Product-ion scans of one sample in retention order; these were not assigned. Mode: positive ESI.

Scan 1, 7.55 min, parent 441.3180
**+++ > 50 %** 441.321
**+ ≤ 15 %** 111.115	131.053	229.052	235.209	261.256	323.865	336.324	343.105	367.290	405.194	422.355	439.240	439.502

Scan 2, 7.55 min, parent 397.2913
**+++ > 50 %** 397.292
**+ ≤ 15 %** 225.993	227.110	269.034	299.183	299.305	336.319	347.027	352.329	395.273

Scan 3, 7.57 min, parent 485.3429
**+++ > 50 %** 485.345
**+ ≤ 15 %** 86.097	89.058	95.088	117.086	118.092	182.021	209.128	221.015	313.272	336.324	383.308	427.335	441.360

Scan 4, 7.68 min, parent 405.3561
**+++ > 50 %** 89.058	195.124	405.362
**++ 15–50 %** 133.083	177.110	283.261
**+ ≤ 15 %** 98.987	131.081	151.096	195.075	196.123	225.021	239.043	284.262

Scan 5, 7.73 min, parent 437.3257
**+++ > 50 %** 98.983
**++ 15–50 %** 437.326
**+ ≤ 15 %** 95.085	116.997	135.115	160.092	177.113	178.998	215.004	317.241	393.360	423.216	435.295	435.370

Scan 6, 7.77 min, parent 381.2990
**+++ > 50 %** 381.302
**+ ≤ 15 %** 87.043	98.983	125.096	132.106	193.192	219.213	229.208	309.223	337.681	338.345	365.262	365.317	374.194

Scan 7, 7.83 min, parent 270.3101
**+++ > 50 %** 270.314
**+ ≤ 15 %** 85.100

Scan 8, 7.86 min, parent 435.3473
**+++ > 50 %** 98.983
**+ ≤ 15 %** 81.955	98.878	154.939	183.159	239.150	267.164	433.291

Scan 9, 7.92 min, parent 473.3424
**+++ > 50 %** 133.084	311.292	471.333
**++ 15–50 %** 155.097	312.292	470.346
**+ ≤ 15 %** 98.987	125.128	145.109	177.109	261.717	308.281	359.297	409.451

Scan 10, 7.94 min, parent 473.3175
**+++ > 50 %** 311.295	471.330
**++ 15–50 %** 89.058	98.984	132.098	133.084	177.109	211.150	312.296	397.237
**+ ≤ 15 %** 116.994	221.134	289.102	311.193

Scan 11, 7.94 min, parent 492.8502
**+++ > 50 %** 311.293
**++ 15–50 %** 98.981	311.244
**+ ≤ 15 %** 85.102	99.989	165.153	173.127	228.174	250.181	265.162	367.717	397.851	477.388	492.851

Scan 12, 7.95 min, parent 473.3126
**+++ > 50 %** 311.296	473.315
**++ 15–50 %** 471.327	471.361
**+ ≤ 15 %** 95.087	107.068	125.089	265.167	267.161	299.744	312.294	353.302	445.249	471.255

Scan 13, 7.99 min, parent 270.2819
**+++ > 50 %** 159.113	175.150

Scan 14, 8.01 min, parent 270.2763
**+++ > 50 %** 270.279
**+ ≤ 15 %** 228.118	232.815	268.286

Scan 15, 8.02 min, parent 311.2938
**+++ > 50 %** 311.290
**+ ≤ 15 %** 88.073	242.276	251.204	267.141	270.286	287.839

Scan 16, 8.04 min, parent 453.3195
**+++ > 50 %** 453.316
**++ 15–50 %** 98.985
**+ ≤ 15 %** 87.041	105.073	139.153	181.132	249.050	310.322	367.704	419.319	451.265	451.321

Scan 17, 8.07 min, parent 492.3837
**+++ > 50 %** 311.295
**++ 15–50 %** 312.298
**+ ≤ 15 %** 85.097	124.118	161.039	283.270	286.214	333.177	366.711	377.200	417.232	435.054	475.326	490.384

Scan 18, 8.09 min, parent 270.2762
**+++ > 50 %** 270.278
**+ ≤ 15 %** 85.099	184.889	211.168	213.133	233.187

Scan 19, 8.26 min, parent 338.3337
**+++ > 50 %** 298.306
**++ 15–50 %** 338.336
**+ ≤ 15 %** 114.090	139.109	155.102	195.208	198.193	250.146	254.261	299.312	308.914	321.304	336.238	336.316

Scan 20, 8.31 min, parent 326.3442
**+++ > 50 %** 144.137	186.211	224.055	267.108	267.283	284.295	285.290	308.163	310.310	324.277	324.322
**++ 15–50 %** 185.890	220.866

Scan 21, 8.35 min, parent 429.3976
**+++ > 50 %** 109.099
**++ 15–50 %** 127.113	393.371	427.298
**+ ≤ 15 %** 81.067	95.089	159.116	178.998	188.891	195.001	207.124	275.204	394.381	411.390

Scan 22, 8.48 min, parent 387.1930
**+++ > 50 %** 387.197
**++ 15–50 %** 385.294
**+ ≤ 15 %** 118.088	135.115	208.025	239.084	315.110	325.107	340.348	340.974	341.153	385.188	385.232	385.260

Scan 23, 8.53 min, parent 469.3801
**+++ > 50 %** 469.386
**++ 15–50 %** 466.537
**+ ≤ 15 %** 114.052	208.019	250.251	251.250	424.715	449.415	450.427	451.434	467.251	467.292	467.332	467.535

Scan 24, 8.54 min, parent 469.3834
**+++ > 50 %** 469.386
**++ 15–50 %** 466.537	467.541
**+ ≤ 15 %** 85.102	235.133	239.179	250.254	268.133	407.347	450.428	452.429	467.302	467.368	467.502

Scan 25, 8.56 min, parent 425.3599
**+++ > 50 %** 425.357
**+ ≤ 15 %** 87.043	131.068	133.084	159.104	163.068	283.258	285.806	294.221	334.305	360.364	422.758	423.340

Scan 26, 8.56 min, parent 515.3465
**+++ > 50 %** 513.415
**+ ≤ 15 %** 87.063	115.075	116.994	117.091	123.150	175.133	177.109	197.215	213.242	256.255	470.315	512.490	513.321

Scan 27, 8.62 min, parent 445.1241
**+++ > 50 %** 121.091	135.081	443.334
**++ 15–50 %** 167.053	181.048	181.088	191.182	205.119	208.028	231.173	299.155	404.012	440.957	443.239

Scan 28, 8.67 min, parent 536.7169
**+++ > 50 %** 282.279
**++ 15–50 %** 117.090	175.133	281.293	283.284	283.321	339.322	340.329
**+ ≤ 15 %** 120.077	138.978	157.127	233.180	234.179	534.344

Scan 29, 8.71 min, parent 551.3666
**+++ > 50 %** 340.332	551.360
**++ 15–50 %** 87.034	89.058	162.906	165.089	247.824	266.254	295.272	296.265	297.256	339.336	455.422	549.520

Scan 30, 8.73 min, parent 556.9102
**+++ > 50 %** 81.032	87.046	131.103	150.136	175.138	203.119	228.170	235.163	282.275	535.521	554.241	554.393	554.429	555.348

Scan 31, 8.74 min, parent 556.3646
**+++ > 50 %** 117.089	257.189	553.336	554.424	554.474
**++ 15–50 %** 99.079	315.224	362.243	399.314	403.229	433.239	458.321	494.273	509.414

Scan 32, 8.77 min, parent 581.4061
**+++ > 50 %** 165.090
**++ 15–50 %** 87.046	429.382
**+ ≤ 15 %** 166.092	189.106	210.804	224.115	243.138	282.285	339.106	436.529	578.278	579.270	579.352

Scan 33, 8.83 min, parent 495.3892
**+++ > 50 %** 98.983
**++ 15–50 %** 435.362	457.338
**+ ≤ 15 %** 113.972	233.190	267.173	268.172	309.871	311.328	433.761	436.363	453.335	493.203	493.554

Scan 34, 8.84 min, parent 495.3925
**+++ > 50 %** 98.984
**++ 15–50 %** 435.359
**+ ≤ 15 %** 90.050	115.075	116.991	187.036	267.149	267.175	284.799	436.357	453.331	456.073	457.338	492.481

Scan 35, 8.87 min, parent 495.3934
**+++ > 50 %** 98.983
**++ 15–50 %** 267.173	435.359
**+ ≤ 15 %** 111.064	116.993	436.321	436.356	453.336	458.351	480.936	493.484

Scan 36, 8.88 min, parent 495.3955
**+++ > 50 %** 98.983
**++ 15–50 %** 267.171	435.357
**+ ≤ 15 %** 99.112	116.993	123.110	151.150	203.131	268.174	311.294	436.355	457.341	492.547	493.446

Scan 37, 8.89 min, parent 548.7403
**+++ > 50 %** 117.089	175.133
**++ 15–50 %** 233.173	545.382	545.875
**+ ≤ 15 %** 99.078	146.110	157.124	258.165	273.215	291.222	298.268	436.338	546.494

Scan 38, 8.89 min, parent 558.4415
**+++ > 50 %** 124.086
**++ 15–50 %** 117.090	165.089
**+ ≤ 15 %** 87.042	128.069	157.102	175.129	186.122	215.148	233.173	234.178	389.755	556.372	556.428

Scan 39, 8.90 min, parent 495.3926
**+++ > 50 %** 98.984
**++ 15–50 %** 435.361
**+ ≤ 15 %** 85.100	86.104	100.986	101.097	267.137	267.170	269.168	283.174	436.363	457.338	492.552	493.535

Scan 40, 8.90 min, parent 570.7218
**+++ > 50 %** 570.718
**++ 15–50 %** 81.033	567.401	567.576	568.403
**+ ≤ 15 %** 133.078	217.141	244.167	264.176	266.184	311.317	477.013	551.555	568.564

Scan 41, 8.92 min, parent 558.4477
**+++ > 50 %** 124.085
**++ 15–50 %** 117.088	186.123
**+ ≤ 15 %** 81.030	137.107	165.089	166.089	175.131	190.902	195.804	204.884	233.171	389.268	556.418

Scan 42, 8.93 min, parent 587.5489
**+++ > 50 %** 587.554
**++ 15–50 %** 117.090	585.487
**+ ≤ 15 %** 98.985	160.107	175.130	176.133	187.108	204.155	257.189	291.212	302.045	585.736	586.046

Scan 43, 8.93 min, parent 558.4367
**+++ > 50 %** 124.087
**++ 15–50 %** 87.044	108.085	117.093	165.089	186.121	556.437
**+ ≤ 15 %** 81.029	133.083	175.114	233.174	355.075	555.428	556.916

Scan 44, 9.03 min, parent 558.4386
**+++ > 50 %** 124.087
**++ 15–50 %** 125.089	165.093	203.128
**+ ≤ 15 %** 117.092	136.036	175.136	190.902	206.954	242.196	333.190	377.257	555.418	556.405

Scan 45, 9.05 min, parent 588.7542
**+++ > 50 %** 81.030	117.090	310.311	429.293	586.050
**++ 15–50 %** 118.091	152.079	154.082	488.336	505.335	525.367	558.009	585.397	586.470

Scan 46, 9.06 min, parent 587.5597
**+++ > 50 %** 587.552
**+ ≤ 15 %** 175.131	215.144	233.180	243.163	247.833	267.170	302.210	310.010	373.983	531.249	576.475	585.468	586.043

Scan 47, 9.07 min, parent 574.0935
**+++ > 50 %** 117.090
**++ 15–50 %** 81.028	115.077	175.133	185.114	186.122	233.175	244.171	302.200	305.676	322.241	571.417
**+ ≤ 15 %** 389.259	572.544

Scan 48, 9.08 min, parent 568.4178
**+++ > 50 %** 282.278	310.309	565.567
**++ 15–50 %** 281.295	283.281	309.324	311.313	327.336	566.573
**+ ≤ 15 %** 117.090	175.132	299.301	300.308	328.338

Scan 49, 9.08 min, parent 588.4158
**+++ > 50 %** 117.089	215.144
**++ 15–50 %** 114.095	115.075	137.104	186.122	244.167	248.162	271.154	310.311	524.338	531.244	543.355	586.053

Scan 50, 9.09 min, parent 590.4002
**+++ > 50 %** 587.549	590.399
**++ 15–50 %** 588.555
**+ ≤ 15 %** 76.890	115.070	117.090	175.131	215.143	286.862	310.312	546.371	579.622	587.413	588.464

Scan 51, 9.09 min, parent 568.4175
**+++ > 50 %** 282.280	310.311	565.568
**++ 15–50 %** 281.294	283.283	299.306	309.324	311.313	327.337	566.567
**+ ≤ 15 %** 117.092	175.133	300.303	328.341

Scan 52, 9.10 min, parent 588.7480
**+++ > 50 %** 87.041	117.086	127.003	175.137	186.122	244.163	310.316	475.192	503.338	585.474	586.033	586.419	586.457	586.585

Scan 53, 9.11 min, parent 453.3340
**+++ > 50 %** 98.983	453.331
**++ 15–50 %** 187.035	267.169
**+ ≤ 15 %** 87.043	89.060	115.074	155.021	188.040	266.101	284.810	434.411	435.362	436.370

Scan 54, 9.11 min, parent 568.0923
**+++ > 50 %** 282.279	310.309	565.568
**++ 15–50 %** 281.296	283.281	299.303	309.326	311.315	327.334	566.572
**+ ≤ 15 %** 117.091	175.133	233.176	328.344

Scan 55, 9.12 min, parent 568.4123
**+++ > 50 %** 282.279	310.309	565.568
**++ 15–50 %** 281.295	283.282	299.303	311.313	327.335	566.571
**+ ≤ 15 %** 175.133	284.287	300.307	309.325	328.336

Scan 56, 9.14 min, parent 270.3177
**+++ > 50 %** 270.317
**+ ≤ 15 %** 81.979	111.041	170.071	212.199	226.221	249.092

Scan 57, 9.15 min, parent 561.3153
**+++ > 50 %** 282.277	310.309
**++ 15–50 %** 124.086	561.323
**+ ≤ 15 %** 95.083	98.985	125.087	165.093	281.291	299.302	309.325	327.337	457.277	559.390

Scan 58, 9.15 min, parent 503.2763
**+++ > 50 %** 503.279
**++ 15–50 %** 501.335
**+ ≤ 15 %** 98.985	117.090	133.073	228.038	248.196	376.083	400.232	406.102	410.112	445.200	457.273	501.377

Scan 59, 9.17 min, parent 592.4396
**+++ > 50 %** 590.069	590.397
**++ 15–50 %** 117.088	157.109	175.135	233.170	310.309	328.342	589.373	589.557	590.736
**+ ≤ 15 %** 98.985	215.148	221.085

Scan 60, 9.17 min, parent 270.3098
**+++ > 50 %** 270.313
**+ ≤ 15 %** 99.129	121.097	189.109

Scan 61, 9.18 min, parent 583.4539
**+++ > 50 %** 583.449
**++ 15–50 %** 117.089	175.136	186.118	189.163	218.178	233.172	248.166	312.252	331.224	465.345	543.424	562.254	581.522

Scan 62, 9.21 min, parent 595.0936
**+++ > 50 %** 117.090	233.171	310.310
**++ 15–50 %** 87.043	132.825	157.115	175.137	176.139	186.127	215.144	273.182	291.220	297.079	487.327

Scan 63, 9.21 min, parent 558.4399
**+++ > 50 %** 124.086
**++ 15–50 %** 165.090	556.370
**+ ≤ 15 %** 87.041	98.983	117.090	124.032	125.088	177.116	190.901	191.099	262.174	555.417	556.429

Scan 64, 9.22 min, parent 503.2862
**+++ > 50 %** 503.283
**+ ≤ 15 %** 108.085	113.131	203.179	204.064	232.122	337.175	416.120	431.348	445.245	457.267	500.502	501.376	501.449

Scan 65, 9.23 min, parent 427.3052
**+++ > 50 %** 427.302
**++ 15–50 %** 167.070
**+ ≤ 15 %** 151.061	152.076	165.090	166.124	189.087	207.101	238.146	263.159	285.010	291.292	336.323	383.308

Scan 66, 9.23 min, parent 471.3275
**+++ > 50 %** 471.333
**++ 15–50 %** 469.369
**+ ≤ 15 %** 85.100	155.013	188.908	195.115	311.212	330.275	380.320	431.377	444.355	452.366	468.534	469.324

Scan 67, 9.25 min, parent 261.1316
**+++ > 50 %** 261.133
**+ ≤ 15 %** 125.086	220.862	232.034

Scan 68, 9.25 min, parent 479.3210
**+++ > 50 %** 98.983
**++ 15–50 %** 267.167
**+ ≤ 15 %** 87.040	100.974	100.988	116.996	311.141	431.348	432.347	435.362	436.362	473.356	476.302	477.318

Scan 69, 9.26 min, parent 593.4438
**+++ > 50 %** 117.090	175.132
**++ 15–50 %** 81.032	99.081	146.110	157.122	186.123	233.177	244.165	309.326	310.311	590.060	590.566	591.366

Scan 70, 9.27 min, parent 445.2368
**+++ > 50 %** 443.331	445.240
**++ 15–50 %** 399.238
**+ ≤ 15 %** 107.966	122.986	135.078	141.068	190.898	287.244	352.793	423.348	442.283	443.143	443.238

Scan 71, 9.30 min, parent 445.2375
**+++ > 50 %** 443.334	445.239
**++ 15–50 %** 399.236
**+ ≤ 15 %** 107.962	140.086	167.188	176.126	176.979	205.110	284.151	360.722	398.752	442.739	443.260

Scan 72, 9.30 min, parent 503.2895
**+++ > 50 %** 501.371
**++ 15–50 %** 168.069	190.897	236.069	262.269	309.229	311.287	357.196	457.250	457.288	501.321

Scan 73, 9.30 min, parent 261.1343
**+++ > 50 %** 261.131
**+ ≤ 15 %** 197.053	245.170

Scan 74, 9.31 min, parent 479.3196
**+++ > 50 %** 98.983
**++ 15–50 %** 267.169	479.326
**+ ≤ 15 %** 87.044	99.119	116.998	212.234	240.277	428.765	432.360	435.356	436.361	437.346	477.249

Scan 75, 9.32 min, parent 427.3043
**+++ > 50 %** 427.305
**+ ≤ 15 %** 109.084	142.964	178.094	243.082	287.163	305.322	425.457

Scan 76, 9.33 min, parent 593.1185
**+++ > 50 %** 117.090
**++ 15–50 %** 108.088	146.113	175.131	186.124	215.142	221.158	233.170	234.177	291.216	310.312	590.384	591.388
**+ ≤ 15 %** 570.316

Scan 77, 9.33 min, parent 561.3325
**+++ > 50 %** 310.310	559.382
**++ 15–50 %** 124.084	282.278	299.303	515.321	559.526
**+ ≤ 15 %** 165.090	175.137	188.228	281.295	309.323	327.336	559.299

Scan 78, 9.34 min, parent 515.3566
**+++ > 50 %** 515.352
**+ ≤ 15 %** 110.058	168.920	182.849	229.137	257.269	283.268	345.144	497.380	512.380	512.404	512.512	513.363	513.498

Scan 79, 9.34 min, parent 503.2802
**+++ > 50 %** 503.287
**++ 15–50 %** 501.332
**+ ≤ 15 %** 131.106	163.903	195.044	223.131	244.102	353.235	409.164	457.457	459.305	474.790	475.278	501.373

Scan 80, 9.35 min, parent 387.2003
**+++ > 50 %** 387.198
**++ 15–50 %** 341.192	385.261
**+ ≤ 15 %** 129.062	133.084	191.900	207.212	208.110	228.751	238.043	351.222	384.145	385.218	385.350

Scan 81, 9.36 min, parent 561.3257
**+++ > 50 %** 282.279	310.313	559.380	561.322
**++ 15–50 %** 124.087	559.510
**+ ≤ 15 %** 183.065	201.138	309.322	325.314	416.118	515.321	516.314	558.409

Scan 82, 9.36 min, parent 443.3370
**+++ > 50 %** 443.334
**++ 15–50 %** 399.245
**+ ≤ 15 %** 87.043	117.093	151.088	158.014	161.130	217.082	251.187	268.102	277.100	382.122	399.195

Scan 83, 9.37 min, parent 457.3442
**+++ > 50 %** 457.346
**+ ≤ 15 %** 89.057	117.072	137.008	187.039	190.908	266.209	268.131	411.259	415.244	419.451	440.161	455.313	455.341

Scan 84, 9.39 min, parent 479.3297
**+++ > 50 %** 98.983
**+ ≤ 15 %** 87.045	89.059	116.993	119.086	124.941	140.892	169.201	281.131	339.303	435.362	436.066

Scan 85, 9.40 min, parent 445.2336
**+++ > 50 %** 443.336	445.239
**+ ≤ 15 %** 87.038	130.067	157.032	175.115	205.113	245.026	325.984	399.258	400.238	401.100	427.352	443.278

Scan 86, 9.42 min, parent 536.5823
**+++ > 50 %** 282.278	536.576
**++ 15–50 %** 198.909	256.269	281.297	283.286	284.291	299.307	479.317
**+ ≤ 15 %** 101.074	285.003	311.139	480.315	533.349

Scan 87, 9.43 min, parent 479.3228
**+++ > 50 %** 98.983	479.325
**++ 15–50 %** 267.172	435.353
**+ ≤ 15 %** 80.943	116.994	125.113	149.130	178.096	280.987	360.207	431.345	436.374	476.439

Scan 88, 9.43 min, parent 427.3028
**+++ > 50 %** 427.299
**+ ≤ 15 %** 90.978	91.980	163.112	201.134	247.163	319.741	362.820	385.183	425.182	425.357

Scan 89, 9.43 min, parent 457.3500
**+++ > 50 %** 85.026	120.966	153.002	455.350
**++ 15–50 %** 112.136	126.103	289.145	357.203	375.257	442.216	455.255	455.297

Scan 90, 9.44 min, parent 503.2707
**+++ > 50 %** 87.049	98.984	107.961	457.272	458.269	501.358
**++ 15–50 %** 177.108	203.127	291.214	353.235	403.826	418.208	443.338	485.393

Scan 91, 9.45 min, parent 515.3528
**+++ > 50 %** 515.355
**++ 15–50 %** 190.901	512.505
**+ ≤ 15 %** 98.986	108.094	156.176	176.962	256.264	283.261	349.176	423.444	475.013	479.316	512.372

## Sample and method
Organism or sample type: Homo sapiens
Instrument: maXis impact HD
Preparation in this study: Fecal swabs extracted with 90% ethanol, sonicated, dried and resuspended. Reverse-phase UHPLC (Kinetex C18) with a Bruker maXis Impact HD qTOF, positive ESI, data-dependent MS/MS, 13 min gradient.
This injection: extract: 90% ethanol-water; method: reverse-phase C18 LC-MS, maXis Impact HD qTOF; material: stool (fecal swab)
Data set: American Gut Phase 1 - Metabolomics
